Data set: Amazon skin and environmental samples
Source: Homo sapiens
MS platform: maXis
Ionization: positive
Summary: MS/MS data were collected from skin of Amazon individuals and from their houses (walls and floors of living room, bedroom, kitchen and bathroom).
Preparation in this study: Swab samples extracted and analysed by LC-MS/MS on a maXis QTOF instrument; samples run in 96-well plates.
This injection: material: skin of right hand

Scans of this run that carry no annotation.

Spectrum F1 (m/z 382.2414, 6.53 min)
[91.054, 10]  [98.984, 4]  [105.072, 4]  [159.009, 8]  [171.011, 5]  [173.011, 4]  [177.112, 4]  [185.030, 7]  [194.197, 5]  [213.056, 4]  [307.143, 5]  [321.288, 4]  [323.205, 5]  [341.213, 100]  [342.216, 20]  [343.211, 8]  [344.269, 5]  [353.176, 4]  [359.225, 35]  [360.224, 8]  [361.225, 10]  [364.192, 5]

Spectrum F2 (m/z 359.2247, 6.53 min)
[83.084, 32]  [90.052, 40]  [91.058, 41]  [97.103, 46]  [99.040, 31]  [125.129, 40]  [135.115, 31]  [159.013, 54]  [170.040, 35]  [181.065, 40]  [223.067, 35]  [225.168, 36]  [269.172, 32]  [298.337, 36]  [302.147, 38]  [320.682, 40]  [322.761, 41]  [340.261, 34]  [341.214, 51]  [342.226, 100]  [343.297, 32]  [359.225, 72]

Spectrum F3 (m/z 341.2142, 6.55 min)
[85.103, 16]  [91.055, 28]  [105.072, 15]  [123.119, 8]  [133.100, 7]  [141.003, 8]  [159.009, 15]  [163.055, 7]  [171.011, 7]  [189.168, 8]  [195.179, 7]  [227.078, 8]  [272.128, 7]  [297.147, 7]  [297.171, 7]  [301.141, 80]  [302.144, 14]  [309.143, 7]  [317.180, 7]  [326.270, 19]  [339.335, 14]  [341.212, 100]

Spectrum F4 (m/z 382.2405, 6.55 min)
[91.054, 15]  [92.061, 9]  [98.985, 7]  [145.107, 8]  [159.009, 9]  [159.113, 5]  [185.025, 16]  [186.038, 6]  [194.067, 6]  [199.040, 5]  [211.079, 5]  [249.169, 6]  [341.216, 100]  [341.358, 5]  [342.220, 23]  [343.209, 20]  [346.285, 7]  [359.225, 66]  [359.409, 6]  [360.229, 26]  [361.230, 8]  [363.025, 5]

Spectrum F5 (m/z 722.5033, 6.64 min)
[90.061, 11]  [133.086, 29]  [134.086, 8]  [147.083, 10]  [177.113, 15]  [184.073, 22]  [247.204, 17]  [273.226, 7]  [291.229, 9]  [292.230, 9]  [385.177, 31]  [386.189, 11]  [423.305, 7]  [551.811, 7]  [552.867, 8]  [564.261, 9]  [641.339, 7]  [663.454, 8]  [664.395, 9]  [705.483, 14]  [706.478, 13]  [722.502, 100]

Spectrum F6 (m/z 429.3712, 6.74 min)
[109.104, 31]  [123.085, 18]  [159.119, 20]  [161.134, 19]  [163.166, 18]  [169.107, 21]  [214.175, 20]  [227.072, 24]  [263.176, 21]  [270.282, 19]  [284.156, 18]  [313.267, 19]  [386.314, 19]  [387.168, 21]  [393.309, 42]  [393.352, 36]  [394.347, 42]  [410.343, 21]  [411.362, 96]  [427.319, 26]  [427.349, 19]  [429.367, 100]

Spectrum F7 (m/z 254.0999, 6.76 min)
[85.030, 17]  [87.047, 20]  [93.069, 12]  [101.058, 12]  [111.121, 9]  [161.136, 10]  [172.096, 100]  [172.854, 5]  [173.095, 17]  [173.133, 24]  [182.158, 8]  [185.127, 12]  [187.123, 7]  [193.126, 19]  [195.089, 13]  [203.129, 15]  [213.037, 8]  [219.213, 13]  [236.127, 13]  [237.118, 11]  [237.152, 14]  [254.102, 73]

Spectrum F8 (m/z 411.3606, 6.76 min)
[81.070, 24]  [95.086, 43]  [98.096, 29]  [107.089, 24]  [119.091, 53]  [123.120, 23]  [133.087, 26]  [145.102, 29]  [151.100, 28]  [163.149, 39]  [177.165, 26]  [179.147, 33]  [197.139, 27]  [227.183, 45]  [241.164, 26]  [281.158, 24]  [298.347, 36]  [356.299, 26]  [395.336, 26]  [397.302, 41]  [409.374, 23]  [411.359, 100]

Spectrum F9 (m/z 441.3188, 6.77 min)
[121.100, 38]  [125.061, 32]  [133.089, 53]  [136.117, 32]  [185.138, 32]  [217.191, 35]  [221.145, 38]  [232.133, 31]  [251.078, 33]  [266.222, 35]  [283.162, 42]  [315.179, 77]  [317.177, 52]  [318.146, 34]  [335.274, 45]  [352.216, 34]  [383.331, 31]  [407.331, 54]  [425.302, 66]  [439.313, 52]  [439.356, 53]  [441.315, 100]

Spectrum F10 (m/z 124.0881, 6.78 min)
[104.029, 13]  [107.058, 8]  [119.965, 12]  [124.088, 100]

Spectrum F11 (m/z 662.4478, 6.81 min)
[98.108, 31]  [138.098, 33]  [143.072, 38]  [149.056, 33]  [154.085, 74]  [155.089, 41]  [194.136, 31]  [235.144, 33]  [244.133, 33]  [250.077, 32]  [269.244, 32]  [445.385, 36]  [452.370, 34]  [457.338, 34]  [465.335, 33]  [482.384, 100]  [483.888, 34]  [484.387, 35]  [500.396, 44]  [548.678, 40]  [660.376, 35]  [662.453, 60]

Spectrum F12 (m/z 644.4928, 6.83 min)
[89.062, 18]  [117.095, 9]  [133.087, 38]  [153.088, 12]  [177.113, 16]  [184.133, 18]  [199.075, 10]  [219.188, 10]  [223.135, 11]  [265.172, 16]  [301.270, 12]  [335.197, 11]  [427.354, 12]  [445.368, 12]  [453.323, 12]  [459.274, 12]  [627.474, 12]  [628.467, 12]  [641.401, 12]  [642.408, 11]  [642.467, 11]  [644.489, 100]

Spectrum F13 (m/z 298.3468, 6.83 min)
[83.087, 6]  [97.100, 5]  [98.110, 6]  [109.100, 6]  [111.115, 10]  [115.077, 5]  [125.132, 6]  [135.117, 6]  [147.118, 7]  [148.128, 6]  [173.097, 5]  [183.137, 5]  [184.165, 7]  [190.080, 6]  [192.119, 6]  [248.038, 6]  [253.264, 8]  [257.246, 12]  [279.234, 7]  [280.239, 5]  [281.246, 11]  [298.346, 100]

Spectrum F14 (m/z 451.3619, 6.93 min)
[107.093, 56]  [133.088, 51]  [158.070, 42]  [175.125, 42]  [177.110, 57]  [211.152, 43]  [213.129, 41]  [245.156, 49]  [278.004, 42]  [283.173, 82]  [301.135, 53]  [309.227, 44]  [317.108, 43]  [327.209, 47]  [375.326, 46]  [375.405, 47]  [397.170, 43]  [432.329, 46]  [433.330, 55]  [433.781, 53]  [441.195, 49]  [451.358, 100]

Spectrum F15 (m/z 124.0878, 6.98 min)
[91.024, 12]  [124.088, 100]

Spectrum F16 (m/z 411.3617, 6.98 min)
[83.087, 32]  [84.092, 29]  [123.050, 27]  [139.149, 47]  [149.132, 28]  [159.124, 30]  [163.146, 26]  [185.097, 29]  [187.153, 27]  [229.159, 39]  [236.176, 27]  [254.181, 27]  [295.207, 25]  [295.240, 35]  [297.250, 30]  [308.267, 24]  [327.187, 25]  [393.352, 80]  [395.261, 30]  [395.371, 39]  [409.215, 45]  [411.359, 100]

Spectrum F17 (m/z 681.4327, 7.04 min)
[137.140, 4]  [165.161, 4]  [181.089, 4]  [217.145, 4]  [237.078, 4]  [248.207, 4]  [305.133, 4]  [311.855, 6]  [383.346, 5]  [396.366, 4]  [449.267, 4]  [493.336, 9]  [521.347, 4]  [558.398, 4]  [625.187, 4]  [663.429, 5]  [663.450, 4]  [678.349, 12]  [678.874, 4]  [679.362, 10]  [679.417, 7]  [681.433, 100]

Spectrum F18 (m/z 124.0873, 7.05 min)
[82.023, 9]  [124.088, 100]

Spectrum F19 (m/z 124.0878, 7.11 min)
[82.023, 9]  [97.028, 9]  [104.117, 4]  [107.061, 7]  [124.087, 100]

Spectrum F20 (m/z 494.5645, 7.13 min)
[85.104, 5]  [97.063, 5]  [115.078, 4]  [143.110, 7]  [163.146, 4]  [173.137, 4]  [183.152, 5]  [217.156, 5]  [227.057, 5]  [270.316, 11]  [298.338, 5]  [312.171, 5]  [373.305, 4]  [441.275, 7]  [451.316, 6]  [455.307, 4]  [461.327, 5]  [475.262, 5]  [476.345, 6]  [491.276, 5]  [492.582, 4]  [494.566, 100]

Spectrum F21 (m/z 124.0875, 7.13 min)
[99.535, 9]  [124.087, 100]

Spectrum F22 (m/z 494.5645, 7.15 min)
[126.076, 4]  [133.100, 6]  [139.184, 5]  [165.097, 3]  [166.125, 4]  [169.126, 4]  [185.132, 4]  [207.107, 4]  [242.282, 5]  [251.131, 4]  [270.314, 12]  [298.346, 5]  [329.251, 3]  [376.403, 4]  [387.339, 4]  [441.326, 4]  [451.311, 5]  [475.341, 4]  [492.303, 6]  [492.337, 4]  [492.377, 4]  [494.565, 100]

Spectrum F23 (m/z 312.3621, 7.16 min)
[83.087, 7]  [87.044, 7]  [99.044, 6]  [99.119, 10]  [127.078, 8]  [157.074, 8]  [185.008, 6]  [207.164, 6]  [223.168, 8]  [241.157, 6]  [243.140, 8]  [262.791, 8]  [265.829, 6]  [268.178, 6]  [288.707, 7]  [289.213, 9]  [292.695, 8]  [293.222, 7]  [295.214, 6]  [295.266, 6]  [302.209, 6]  [312.362, 100]

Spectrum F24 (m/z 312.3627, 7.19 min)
[109.100, 9]  [113.966, 9]  [121.102, 8]  [124.122, 7]  [135.122, 10]  [175.059, 7]  [176.160, 7]  [189.119, 10]  [218.130, 9]  [221.230, 8]  [227.120, 8]  [237.090, 9]  [241.176, 8]  [242.171, 9]  [271.168, 8]  [280.689, 10]  [288.692, 14]  [288.817, 10]  [289.199, 13]  [295.128, 7]  [299.131, 7]  [312.362, 100]

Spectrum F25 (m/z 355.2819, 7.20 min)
[93.067, 14]  [97.050, 16]  [98.106, 16]  [115.060, 15]  [123.117, 17]  [125.098, 15]  [125.127, 14]  [158.996, 14]  [177.125, 15]  [234.992, 15]  [245.135, 15]  [277.182, 15]  [297.339, 15]  [317.316, 16]  [319.175, 18]  [331.298, 39]  [332.310, 21]  [337.260, 14]  [351.321, 15]  [353.202, 15]  [353.303, 14]  [355.282, 100]

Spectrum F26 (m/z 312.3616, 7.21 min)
[95.088, 10]  [97.065, 8]  [97.103, 8]  [111.080, 7]  [111.119, 10]  [137.133, 8]  [166.166, 9]  [179.155, 12]  [197.189, 7]  [206.127, 8]  [238.215, 8]  [250.187, 8]  [255.069, 11]  [259.162, 8]  [270.076, 8]  [272.155, 10]  [288.696, 9]  [289.699, 8]  [293.286, 10]  [302.178, 9]  [310.350, 7]  [312.362, 100]

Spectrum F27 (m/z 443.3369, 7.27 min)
[119.086, 3]  [121.100, 4]  [135.112, 4]  [151.100, 3]  [173.094, 7]  [189.166, 3]  [191.110, 7]  [211.111, 6]  [245.149, 6]  [271.155, 4]  [287.160, 3]  [287.214, 3]  [306.719, 3]  [396.382, 3]  [407.328, 11]  [408.335, 5]  [425.339, 9]  [427.312, 5]  [428.288, 4]  [441.291, 4]  [441.333, 6]  [443.334, 100]

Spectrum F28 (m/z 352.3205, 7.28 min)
[95.087, 38]  [97.050, 41]  [109.104, 33]  [111.082, 28]  [123.114, 28]  [125.132, 28]  [138.136, 28]  [147.123, 27]  [149.136, 29]  [163.116, 28]  [181.167, 38]  [205.199, 29]  [235.144, 32]  [248.176, 37]  [261.258, 30]  [324.295, 28]  [325.320, 34]  [331.300, 45]  [333.291, 43]  [334.318, 35]  [335.296, 49]  [352.318, 100]

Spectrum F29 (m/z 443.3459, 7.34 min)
[84.090, 24]  [123.123, 29]  [135.119, 35]  [159.119, 34]  [163.148, 36]  [170.209, 33]  [171.112, 23]  [175.112, 32]  [179.155, 25]  [193.121, 23]  [202.144, 25]  [225.128, 24]  [226.136, 43]  [239.145, 25]  [242.193, 23]  [272.171, 23]  [285.182, 27]  [287.201, 35]  [381.314, 27]  [385.311, 28]  [425.344, 25]  [443.339, 100]

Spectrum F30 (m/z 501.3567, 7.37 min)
[89.062, 23]  [97.103, 25]  [121.071, 21]  [122.064, 24]  [123.116, 23]  [135.115, 22]  [137.061, 69]  [154.086, 28]  [163.149, 22]  [171.063, 27]  [181.089, 71]  [241.116, 26]  [255.104, 35]  [268.172, 27]  [275.277, 23]  [290.180, 22]  [301.184, 25]  [325.152, 21]  [443.340, 27]  [473.357, 54]  [499.365, 35]  [501.352, 100]

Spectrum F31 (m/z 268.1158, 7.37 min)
[95.090, 32]  [134.015, 28]  [149.066, 39]  [156.977, 18]  [165.130, 37]  [165.161, 20]  [172.097, 38]  [173.108, 20]  [175.115, 22]  [183.077, 41]  [186.112, 100]  [187.110, 28]  [191.106, 29]  [191.139, 30]  [194.083, 18]  [203.121, 24]  [203.189, 24]  [205.058, 23]  [209.117, 40]  [250.165, 22]  [253.076, 20]  [268.114, 39]

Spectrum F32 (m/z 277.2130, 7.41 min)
[107.085, 25]  [144.997, 33]  [145.069, 5]  [149.025, 67]  [165.056, 18]  [166.084, 14]  [169.085, 22]  [172.092, 27]  [179.083, 28]  [201.103, 29]  [203.101, 30]  [205.092, 16]  [206.901, 31]  [208.109, 27]  [209.209, 19]  [217.071, 26]  [233.073, 20]  [235.160, 34]  [259.245, 34]  [267.157, 29]  [268.165, 34]  [277.211, 100]

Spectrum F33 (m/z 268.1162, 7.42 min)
[97.103, 16]  [101.060, 12]  [125.096, 15]  [151.144, 14]  [172.100, 34]  [173.103, 15]  [186.114, 61]  [188.117, 16]  [194.078, 11]  [208.089, 14]  [211.201, 11]  [229.018, 16]  [229.102, 15]  [229.147, 11]  [229.214, 20]  [235.147, 17]  [249.151, 12]  [251.885, 4]  [268.117, 100]

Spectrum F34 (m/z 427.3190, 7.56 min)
[83.089, 33]  [111.090, 28]  [117.075, 26]  [133.107, 28]  [145.102, 28]  [185.146, 26]  [191.140, 32]  [191.178, 41]  [195.134, 25]  [285.213, 41]  [297.239, 25]  [311.205, 37]  [311.262, 32]  [326.249, 28]  [340.272, 37]  [340.305, 27]  [365.320, 25]  [381.307, 35]  [409.351, 37]  [411.363, 100]  [412.356, 34]  [425.277, 29]

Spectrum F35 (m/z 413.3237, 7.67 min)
[93.069, 5]  [105.072, 5]  [106.055, 6]  [107.085, 7]  [126.065, 5]  [157.101, 7]  [159.119, 5]  [189.169, 5]  [191.181, 5]  [207.124, 5]  [214.170, 6]  [257.169, 6]  [271.211, 5]  [273.186, 6]  [289.212, 7]  [302.223, 5]  [324.285, 6]  [393.344, 5]  [396.350, 5]  [411.316, 7]  [411.359, 12]  [413.325, 100]

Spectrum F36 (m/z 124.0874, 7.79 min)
[107.058, 7]  [124.088, 100]

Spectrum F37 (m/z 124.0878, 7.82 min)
[83.066, 8]  [95.049, 6]  [107.050, 4]  [107.070, 7]  [115.966, 2]  [124.087, 100]

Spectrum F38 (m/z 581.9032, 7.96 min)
[89.060, 31]  [100.123, 17]  [133.088, 57]  [155.104, 19]  [177.111, 53]  [221.140, 17]  [232.125, 28]  [254.141, 22]  [342.204, 16]  [349.188, 16]  [377.220, 21]  [399.821, 20]  [421.227, 29]  [459.295, 26]  [563.520, 16]  [570.916, 22]  [571.408, 17]  [571.923, 17]  [573.391, 40]  [573.893, 27]  [579.432, 35]  [581.905, 100]

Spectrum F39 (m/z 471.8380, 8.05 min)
[89.060, 53]  [117.095, 29]  [133.086, 63]  [179.181, 31]  [185.130, 35]  [188.113, 40]  [203.177, 34]  [214.172, 34]  [232.136, 31]  [265.191, 30]  [289.173, 39]  [313.277, 32]  [369.259, 36]  [371.244, 30]  [410.352, 31]  [411.357, 33]  [453.206, 30]  [455.360, 51]  [463.329, 100]  [463.850, 62]  [469.328, 60]  [471.840, 43]

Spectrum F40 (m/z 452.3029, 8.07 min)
[95.082, 17]  [99.117, 15]  [131.090, 17]  [133.085, 26]  [133.106, 16]  [149.137, 18]  [155.104, 21]  [161.096, 18]  [177.117, 17]  [199.128, 19]  [213.135, 16]  [236.075, 17]  [251.166, 18]  [259.178, 18]  [290.288, 15]  [340.268, 17]  [376.341, 16]  [417.393, 19]  [430.780, 17]  [435.389, 21]  [437.332, 16]  [452.299, 100]

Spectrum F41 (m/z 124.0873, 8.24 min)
[95.047, 4]  [124.087, 100]

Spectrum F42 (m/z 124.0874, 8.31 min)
[123.091, 11]  [123.907, 4]  [123.968, 3]  [124.039, 3]  [124.088, 100]

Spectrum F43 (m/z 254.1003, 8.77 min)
[87.046, 14]  [117.955, 2]  [138.063, 2]  [158.084, 3]  [172.000, 3]  [172.097, 73]  [173.097, 7]  [174.105, 4]  [174.179, 2]  [174.970, 2]  [186.107, 5]  [187.115, 3]  [194.083, 12]  [194.133, 3]  [195.073, 2]  [201.153, 3]  [211.123, 3]  [212.120, 3]  [214.123, 2]  [254.102, 100]

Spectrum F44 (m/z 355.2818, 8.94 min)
[91.058, 6]  [127.038, 7]  [131.090, 5]  [139.109, 5]  [149.136, 7]  [152.086, 7]  [158.966, 8]  [165.105, 5]  [215.078, 6]  [221.008, 8]  [259.162, 5]  [294.702, 9]  [298.224, 5]  [312.332, 7]  [314.130, 7]  [319.132, 7]  [321.324, 6]  [325.177, 5]  [338.353, 7]  [353.259, 6]  [353.381, 6]  [355.283, 100]

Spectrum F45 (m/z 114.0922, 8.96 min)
[83.082, 8]  [114.092, 100]

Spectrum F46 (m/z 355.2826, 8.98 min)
[75.024, 5]  [100.075, 5]  [109.065, 6]  [111.119, 7]  [184.894, 6]  [211.091, 6]  [213.126, 6]  [225.983, 5]  [227.090, 6]  [254.095, 5]  [271.198, 6]  [285.300, 5]  [312.143, 6]  [313.321, 7]  [314.320, 8]  [322.119, 5]  [328.292, 6]  [333.837, 7]  [353.194, 6]  [353.269, 8]  [353.352, 10]  [355.281, 100]

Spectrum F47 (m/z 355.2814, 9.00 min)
[88.076, 7]  [110.072, 5]  [124.073, 6]  [133.089, 8]  [172.105, 12]  [268.207, 6]  [271.168, 7]  [272.148, 5]  [272.230, 7]  [276.270, 6]  [284.294, 10]  [296.150, 8]  [298.208, 6]  [303.295, 6]  [308.246, 6]  [312.199, 9]  [313.310, 12]  [321.238, 7]  [353.213, 6]  [353.269, 6]  [353.366, 5]  [355.282, 100]

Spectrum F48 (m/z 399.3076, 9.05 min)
[93.071, 7]  [94.069, 7]  [95.091, 9]  [109.099, 6]  [123.118, 6]  [136.120, 7]  [161.133, 12]  [172.100, 7]  [173.128, 7]  [183.168, 6]  [208.916, 7]  [220.875, 7]  [243.212, 7]  [267.037, 6]  [282.133, 6]  [285.267, 6]  [352.687, 7]  [360.684, 7]  [397.339, 12]  [397.387, 12]  [397.436, 7]  [399.309, 100]

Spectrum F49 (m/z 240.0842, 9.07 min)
[87.047, 26]  [109.104, 11]  [114.062, 16]  [142.155, 9]  [158.085, 17]  [159.073, 14]  [172.096, 100]  [173.103, 9]  [179.126, 9]  [182.072, 13]  [184.206, 9]  [197.125, 15]  [198.095, 14]  [200.047, 15]  [200.109, 16]  [200.129, 10]  [212.100, 12]  [222.088, 14]  [223.162, 11]  [240.086, 46]

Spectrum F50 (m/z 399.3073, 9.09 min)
[95.088, 8]  [109.100, 8]  [125.136, 7]  [145.105, 8]  [147.118, 7]  [161.131, 7]  [162.135, 13]  [171.063, 8]  [173.134, 8]  [207.220, 9]  [215.137, 7]  [221.159, 11]  [243.088, 9]  [243.212, 8]  [254.102, 19]  [260.996, 9]  [284.260, 8]  [301.291, 7]  [342.160, 8]  [397.291, 7]  [397.381, 16]  [399.310, 100]

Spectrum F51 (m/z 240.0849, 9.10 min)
[90.979, 30]  [158.081, 67]  [167.118, 39]  [172.099, 88]  [172.214, 13]  [181.089, 31]  [186.097, 32]  [186.223, 34]  [192.177, 38]  [200.095, 37]  [214.097, 25]  [221.094, 26]  [221.156, 22]  [221.194, 5]  [238.077, 26]  [240.084, 100]

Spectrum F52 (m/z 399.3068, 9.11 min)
[85.103, 8]  [95.088, 5]  [103.050, 6]  [121.097, 7]  [128.136, 6]  [135.116, 11]  [151.153, 8]  [156.141, 6]  [161.137, 5]  [162.139, 6]  [166.169, 6]  [167.044, 12]  [169.108, 7]  [171.110, 6]  [175.147, 8]  [215.183, 12]  [234.228, 6]  [241.194, 6]  [315.170, 6]  [327.310, 5]  [397.381, 20]  [399.307, 100]

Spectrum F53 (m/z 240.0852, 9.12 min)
[87.047, 23]  [88.050, 17]  [95.086, 15]  [142.158, 17]  [158.083, 14]  [172.098, 100]  [174.106, 21]  [180.061, 21]  [180.093, 13]  [181.052, 14]  [186.148, 19]  [196.135, 21]  [201.137, 17]  [206.055, 26]  [240.086, 56]

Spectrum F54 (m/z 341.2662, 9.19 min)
[102.092, 21]  [171.096, 21]  [190.865, 4]  [226.073, 14]  [226.100, 8]  [237.142, 12]  [241.000, 17]  [242.245, 14]  [245.188, 14]  [258.110, 11]  [270.132, 16]  [298.313, 21]  [301.139, 16]  [310.326, 15]  [312.388, 11]  [318.039, 11]  [322.147, 16]  [339.180, 13]  [339.209, 16]  [339.245, 15]  [339.338, 19]  [341.265, 100]

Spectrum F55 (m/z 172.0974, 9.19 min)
[87.043, 27]  [172.096, 100]

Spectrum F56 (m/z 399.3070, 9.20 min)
[115.113, 4]  [147.121, 5]  [161.136, 7]  [172.098, 5]  [173.092, 4]  [175.151, 6]  [207.067, 5]  [226.070, 6]  [229.075, 4]  [242.140, 5]  [254.091, 4]  [281.112, 4]  [288.277, 6]  [329.229, 4]  [339.202, 6]  [355.189, 5]  [382.063, 5]  [386.217, 5]  [397.302, 5]  [397.379, 9]  [397.424, 6]  [399.308, 100]

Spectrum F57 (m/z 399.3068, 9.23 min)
[96.087, 5]  [107.071, 5]  [133.096, 5]  [147.109, 6]  [149.129, 5]  [161.131, 10]  [167.083, 5]  [168.081, 5]  [169.119, 6]  [172.097, 12]  [208.893, 5]  [242.858, 5]  [255.187, 5]  [309.063, 6]  [320.263, 5]  [340.356, 5]  [342.204, 5]  [343.220, 13]  [344.185, 7]  [397.349, 5]  [397.380, 11]  [399.308, 100]

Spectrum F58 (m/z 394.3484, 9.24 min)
[107.068, 8]  [111.117, 10]  [145.100, 9]  [147.111, 9]  [160.977, 7]  [162.096, 9]  [183.037, 8]  [189.130, 10]  [196.133, 10]  [226.947, 8]  [247.225, 10]  [249.151, 8]  [251.079, 11]  [254.095, 7]  [279.205, 9]  [294.159, 10]  [323.261, 7]  [327.281, 12]  [348.221, 8]  [377.323, 19]  [378.322, 9]  [394.346, 100]

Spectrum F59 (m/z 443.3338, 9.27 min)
[107.971, 16]  [151.151, 12]  [172.100, 13]  [189.010, 11]  [195.051, 14]  [202.105, 15]  [211.106, 14]  [213.057, 12]  [238.952, 12]  [254.092, 11]  [255.107, 11]  [270.096, 11]  [273.169, 13]  [277.034, 12]  [301.142, 12]  [373.143, 11]  [408.265, 16]  [428.140, 14]  [441.262, 11]  [441.297, 17]  [441.354, 12]  [443.338, 100]

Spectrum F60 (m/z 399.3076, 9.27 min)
[80.950, 5]  [121.104, 4]  [135.117, 5]  [167.080, 6]  [172.093, 9]  [176.990, 5]  [183.115, 5]  [184.897, 7]  [186.113, 5]  [213.083, 5]  [220.125, 6]  [245.219, 5]  [254.098, 6]  [260.951, 5]  [285.116, 5]  [299.131, 5]  [315.167, 5]  [327.921, 5]  [329.251, 5]  [352.268, 6]  [380.316, 8]  [399.306, 100]
